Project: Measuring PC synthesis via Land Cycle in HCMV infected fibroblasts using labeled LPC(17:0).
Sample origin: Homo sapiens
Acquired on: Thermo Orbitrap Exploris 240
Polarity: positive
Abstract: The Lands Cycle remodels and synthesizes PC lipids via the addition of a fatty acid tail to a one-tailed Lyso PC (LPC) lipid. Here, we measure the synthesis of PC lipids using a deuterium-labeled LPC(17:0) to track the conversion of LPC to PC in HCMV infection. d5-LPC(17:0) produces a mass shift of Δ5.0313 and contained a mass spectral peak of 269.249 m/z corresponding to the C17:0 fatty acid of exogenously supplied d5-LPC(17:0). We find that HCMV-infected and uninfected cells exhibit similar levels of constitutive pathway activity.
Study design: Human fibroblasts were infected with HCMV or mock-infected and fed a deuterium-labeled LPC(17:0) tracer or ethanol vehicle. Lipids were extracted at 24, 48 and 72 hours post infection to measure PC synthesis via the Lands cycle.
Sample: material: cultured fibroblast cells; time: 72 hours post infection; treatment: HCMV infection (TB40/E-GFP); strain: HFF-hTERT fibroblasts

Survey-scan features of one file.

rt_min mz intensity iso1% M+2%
7.49 798.5394 1.1e6 - -
7.50 783.0677 1.3e6 - -
7.51 748.5855 1.3e7 52 -
7.51 768.5890 5.0e6 47 -
7.51 1510.1203 4.6e6 106 57
7.51 772.5249 1.6e6 60 -
7.51 1423.0320 1.4e6 - -
7.51 712.5282 1.3e6 53 -
7.51 816.5742 1.2e6 55 -
7.51 805.6264 1.0e6 - -
7.52 750.5417 2.7e7 49 14
7.52 792.5898 2.4e6 64 -
7.52 1360.8527 1.4e6 - -
7.52 1354.8941 1.3e6 97 35
7.52 730.5739 1.2e6 56 -
7.52 688.5280 1.1e6 46 -
7.54 1546.1790 4.5e6 88 47
7.54 1337.8666 2.9e6 87 40
7.54 1504.1311 2.7e6 117 73
7.54 818.6067 1.9e6 45 -
7.55 1265.8456 8.0e6 78 32
7.55 1359.8490 2.0e6 - -
7.55 1287.8291 1.8e6 58 29
7.55 1536.1331 1.4e6 81 51
7.56 766.5361 4.6e6 49 -
7.57 744.5540 6.1e7 46 -
7.57 603.5351 1.5e6 43 -
7.58 1572.1932 4.1e6 107 47
7.58 1530.1465 4.0e6 87 49
7.58 1488.1003 2.3e6 88 -
7.58 1183.0051 1.2e6 - -
7.58 1291.8619 1.1e6 76 -
7.59 786.6004 5.7e8 49 14
7.59 764.6395 2.6e7 - -
7.59 792.5535 1.3e7 45 -
7.59 808.5825 1.2e7 52 -
7.59 834.6007 8.7e6 49 -
7.59 794.6055 7.5e6 51 14
7.59 798.6007 5.1e6 43 -
7.59 732.5897 2.8e6 36 -
